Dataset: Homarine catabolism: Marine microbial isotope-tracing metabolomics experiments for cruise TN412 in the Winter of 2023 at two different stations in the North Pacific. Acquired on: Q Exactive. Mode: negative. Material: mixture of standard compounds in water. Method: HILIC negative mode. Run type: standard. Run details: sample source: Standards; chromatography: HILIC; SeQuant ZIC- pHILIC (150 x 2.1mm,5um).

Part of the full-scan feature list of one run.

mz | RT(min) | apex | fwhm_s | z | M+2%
182.058 | 12.67 | 1.9e5 | 11 | - | -
185.045 | 12.67 | 7.3e4 | 14 | - | -
95.961 | 12.67 | 4.7e4 | 12 | - | -
218.067 | 12.67 | 3.8e4 | 15 | - | -
136.948 | 12.67 | 3.7e4 | 9 | - | -
65.997 | 12.69 | 2.1e5 | 18 | - | -
137.046 | 12.69 | 5.1e4 | 10 | - | -
100.003 | 12.69 | 4.5e4 | 20 | - | -
142.040 | 12.69 | 4.5e4 | 41 | - | -
289.030 | 12.69 | 4.2e4 | 11 | - | -
97.065 | 12.69 | 4.1e4 | 15 | - | -
117.928 | 12.69 | 4.0e4 | 50 | - | -
129.030 | 12.69 | 3.7e4 | 9 | - | -
151.062 | 12.69 | 3.7e4 | 10 | - | -
117.045 | 12.69 | 3.6e4 | 14 | - | -
66.008 | 12.70 | 2.5e5 | 17 | - | -
121.040 | 12.70 | 1.3e5 | 52 | - | -
115.014 | 12.70 | 4.3e4 | 8 | - | -
179.057 | 12.70 | 3.7e4 | 12 | - | -
61.008 | 12.70 | 3.6e4 | 10 | - | -
133.032 | 12.70 | 3.6e4 | 15 | - | -
134.046 | 12.72 | 4.4e5 | 7 | - | -
78.958 | 12.72 | 2.2e5 | 13 | - | -
244.059 | 12.72 | 1.5e5 | 14 | - | -
101.034 | 12.72 | 5.1e4 | 12 | - | -
88.039 | 12.73 | 1.1e5 | 11 | - | -
115.003 | 12.73 | 4.3e4 | 18 | - | -
94.963 | 12.73 | 4.0e4 | 8 | - | -
172.009 | 12.75 | 7.5e4 | 9 | - | -
201.078 | 12.75 | 5.6e4 | 16 | - | -
115.029 | 12.75 | 4.2e4 | 16 | - | -
169.097 | 12.75 | 3.7e4 | 19 | - | -
76.987 | 12.76 | 1.1e5 | 6 | - | -
154.011 | 12.76 | 4.7e4 | 10 | - | -
116.034 | 12.76 | 4.4e4 | 11 | - | -
98.035 | 12.76 | 4.1e4 | 6 | - | -
61.036 | 12.79 | 6.4e4 | 14 | - | -
214.080 | 12.84 | 1.1e5 | 33 | - | -
238.948 | 12.86 | 4.7e4 | 21 | - | -
191.093 | 12.87 | 4.0e4 | 18 | - | -
91.021 | 12.89 | 1.4e5 | 15 | - | -
98.035 | 12.89 | 4.4e4 | 10 | - | -
174.974 | 12.94 | 4.0e4 | 7 | - | -
135.030 | 12.95 | 6.2e4 | 17 | - | -
164.082 | 12.95 | 5.2e4 | 14 | - | -
79.029 | 12.95 | 5.0e4 | 11 | - | -
135.067 | 12.95 | 4.8e4 | 13 | - | -
228.089 | 12.95 | 4.5e4 | 14 | - | -
150.958 | 12.99 | 4.0e4 | 19 | - | -
239.016 | 13.00 | 4.2e5 | 10 | - | -
271.105 | 13.00 | 2.9e5 | 11 | 1 | -
198.956 | 13.00 | 7.2e4 | 30 | - | -
278.996 | 13.00 | 4.7e4 | 9 | - | -
214.933 | 13.03 | 3.8e4 | 22 | - | -
171.067 | 13.05 | 2.1e5 | 11 | - | -
61.036 | 13.05 | 8.5e4 | 5 | - | -
108.038 | 13.05 | 5.8e4 | 11 | - | -
201.078 | 13.05 | 5.7e4 | 12 | - | -
216.089 | 13.05 | 5.3e4 | 11 | - | -
158.071 | 13.05 | 5.2e4 | 5 | - | -
174.078 | 13.05 | 4.9e4 | 5 | - | -
196.062 | 13.05 | 4.7e4 | 4 | - | -
225.089 | 13.05 | 3.9e4 | 14 | - | -
208.949 | 13.05 | 3.8e4 | 17 | - | -
192.972 | 13.08 | 6.3e4 | 22 | - | -
169.097 | 13.08 | 3.9e4 | 12 | - | -
174.940 | 13.10 | 5.7e4 | 44 | - | -
80.011 | 13.11 | 3.9e4 | 22 | - | -
61.004 | 13.13 | 1.1e5 | 13 | - | -
61.036 | 13.13 | 9.3e4 | 18 | - | -
117.086 | 13.13 | 6.5e4 | 9 | - | -
272.924 | 13.13 | 5.9e4 | 11 | - | -
116.952 | 13.14 | 1.5e5 | 4 | - | -
139.000 | 13.14 | 1.4e5 | 10 | - | -
61.998 | 13.14 | 1.2e5 | 63 | - | -
61.027 | 13.14 | 1.1e5 | 17 | - | -
117.041 | 13.14 | 1.1e5 | 9 | - | -
98.966 | 13.14 | 8.8e4 | 21 | - | -
788.932 | 13.14 | 6.8e4 | 7 | - | -
230.967 | 13.14 | 6.5e4 | 13 | - | -
212.132 | 13.14 | 4.3e4 | 129 | - | -
149.962 | 13.14 | 4.2e4 | 14 | - | -
214.080 | 13.16 | 1.1e5 | 91 | - | -
112.998 | 13.16 | 5.8e4 | 22 | - | -
174.974 | 13.16 | 4.2e4 | 6 | - | -
156.998 | 13.17 | 3.6e5 | 9 | - | -
61.115 | 13.17 | 2.4e5 | 19 | - | -
184.007 | 13.17 | 1.3e5 | 6 | - | -
788.896 | 13.17 | 6.5e4 | 6 | - | -
150.958 | 13.17 | 5.9e4 | 7 | - | -
214.989 | 13.19 | 9.2e4 | 9 | - | -
196.991 | 13.19 | 7.6e4 | 9 | - | -
249.970 | 13.19 | 7.3e4 | 26 | - | -
172.976 | 13.20 | 2.2e5 | 16 | - | -
146.035 | 13.20 | 1.1e5 | 8 | - | -
238.948 | 13.22 | 5.6e4 | 105 | - | -
105.045 | 13.23 | 4.1e5 | 44 | - | -
118.040 | 13.23 | 3.2e5 | 10 | - | -
144.056 | 13.23 | 1.6e5 | 8 | - | -
160.051 | 13.23 | 1.6e5 | 9 | - | -
116.024 | 13.23 | 1.5e5 | 8 | - | -
172.062 | 13.23 | 1.3e5 | 10 | - | -
187.062 | 13.23 | 1.1e5 | 24 | - | -
107.037 | 13.23 | 6.6e4 | 34 | - | -
183.067 | 13.23 | 6.1e4 | 7 | - | -
79.029 | 13.23 | 6.0e4 | 10 | - | -
95.060 | 13.23 | 4.3e4 | 21 | - | -
158.071 | 13.23 | 4.1e4 | 8 | - | -
123.055 | 13.25 | 2.1e5 | 5 | - | -
149.046 | 13.25 | 1.3e5 | 7 | - | -
71.013 | 13.26 | 6.5e4 | 14 | - | -
188.057 | 13.26 | 5.8e4 | 8 | - | -
200.094 | 13.26 | 5.6e4 | 29 | - | -
146.054 | 13.26 | 3.7e4 | 12 | - | -
96.959 | 13.31 | 7.5e4 | 9 | - | -
184.994 | 13.31 | 6.3e4 | 11 | - | -
61.043 | 13.31 | 4.1e4 | 12 | - | -
80.011 | 13.33 | 4.1e4 | 15 | - | -
78.958 | 13.33 | 3.8e4 | 10 | - | -
100.003 | 13.39 | 3.6e4 | 25 | - | -
94.003 | 13.44 | 5.0e4 | 5 | - | -
228.089 | 13.44 | 4.3e4 | 9 | - | -
122.035 | 13.45 | 2.8e5 | 39 | - | -
104.024 | 13.45 | 6.7e4 | 9 | - | -
174.067 | 13.45 | 4.9e4 | 18 | - | -
154.061 | 13.45 | 4.7e4 | 16 | - | -
112.039 | 13.45 | 4.5e4 | 49 | - | -
137.046 | 13.45 | 4.1e4 | 18 | - | -
162.078 | 13.45 | 4.0e4 | 22 | - | -
257.947 | 13.45 | 3.8e4 | 14 | - | -
271.105 | 13.45 | 3.6e4 | 11 | - | -
212.240 | 13.49 | 3.9e4 | 11 | - | -
211.912 | 13.50 | 7.1e4 | 11 | - | -
212.235 | 13.52 | 5.9e4 | 10 | - | -
174.940 | 13.52 | 4.2e4 | 42 | - | -
61.002 | 13.53 | 2.4e5 | 4 | - | -
133.984 | 13.53 | 1.4e5 | 77 | - | -
117.928 | 13.53 | 3.5e4 | 10 | - | -
115.029 | 13.56 | 4.2e4 | 12 | - | -
291.109 | 13.61 | 2.5e5 | 10 | 1 | -
61.027 | 13.61 | 6.1e4 | 21 | - | -
92.024 | 13.64 | 4.3e5 | 36 | - | -
191.093 | 13.64 | 5.1e4 | 7 | - | -
85.039 | 13.64 | 4.2e4 | 7 | - | -
124.050 | 13.66 | 2.0e5 | 33 | - | -
164.082 | 13.66 | 5.8e4 | 10 | - | -
159.030 | 13.66 | 5.1e4 | 9 | - | -
147.030 | 13.66 | 4.6e4 | 6 | - | -
78.918 | 13.66 | 4.3e4 | 47 | - | -
143.035 | 13.66 | 4.3e4 | 7 | - | -
151.050 | 13.66 | 4.2e4 | 15 | - | -
228.089 | 13.66 | 4.0e4 | 23 | - | -
200.057 | 13.66 | 4.0e4 | 9 | - | -
157.011 | 13.66 | 3.8e4 | 13 | - | -
178.061 | 13.69 | 3.9e4 | 7 | - | -
222.929 | 13.69 | 3.5e4 | 20 | - | -
107.024 | 13.70 | 2.1e5 | 35 | - | -
214.081 | 13.70 | 9.0e4 | 15 | - | -
95.060 | 13.70 | 4.5e4 | 15 | - | -
115.014 | 13.70 | 3.9e4 | 9 | - | -
173.977 | 13.72 | 5.1e4 | 14 | - | -
207.953 | 13.72 | 4.2e4 | 21 | - | -
61.001 | 13.73 | 1.9e5 | 7 | - | -
133.013 | 13.73 | 1.9e5 | 4 | - | -
61.036 | 13.77 | 7.5e4 | 31 | - | -
71.013 | 13.78 | 1.8e5 | 13 | - | -
146.071 | 13.83 | 1.0e5 | 63 | - | -
259.022 | 13.84 | 3.4e5 | 13 | - | -
107.024 | 13.86 | 1.7e5 | 7 | - | -
135.944 | 13.86 | 1.5e5 | 17 | - | -
89.023 | 13.86 | 9.8e4 | 15 | - | -
119.060 | 13.86 | 7.6e4 | 17 | - | -
120.019 | 13.86 | 6.0e4 | 33 | - | -
174.078 | 13.86 | 4.5e4 | 14 | - | -
151.039 | 13.86 | 3.7e4 | 39 | - | -
87.019 | 13.86 | 3.7e4 | 19 | - | -
172.993 | 13.86 | 3.6e4 | 5 | - | -
191.093 | 13.87 | 5.2e4 | 8 | - | -
72.992 | 13.87 | 5.0e4 | 36 | - | -
280.906 | 13.87 | 3.7e4 | 6 | - | -
61.027 | 13.89 | 7.0e4 | 9 | - | -
61.043 | 13.89 | 4.6e4 | 6 | - | -
61.037 | 13.90 | 5.8e4 | 15 | - | -
225.089 | 13.90 | 4.5e4 | 14 | - | -
151.062 | 13.90 | 3.7e4 | 72 | - | -
61.005 | 13.95 | 5.7e4 | 21 | - | -
101.034 | 13.95 | 4.1e4 | 28 | - | -
61.017 | 13.97 | 4.4e5 | 6 | - | -
76.987 | 13.97 | 1.6e5 | 7 | - | -
142.040 | 13.97 | 4.5e4 | 47 | - | -
208.949 | 13.98 | 5.0e4 | 60 | - | -
157.011 | 14.00 | 4.5e4 | 31 | - | -
169.097 | 14.00 | 3.9e4 | 15 | - | -
122.035 | 14.03 | 3.2e5 | 39 | - | -
138.066 | 14.03 | 1.4e5 | 16 | - | -
156.942 | 14.03 | 9.7e4 | 85 | - | -
212.235 | 14.03 | 5.2e4 | 14 | - | -
171.138 | 14.03 | 4.6e4 | 17 | - | -
116.034 | 14.03 | 4.2e4 | 21 | - | -
80.011 | 14.03 | 4.0e4 | 39 | - | -
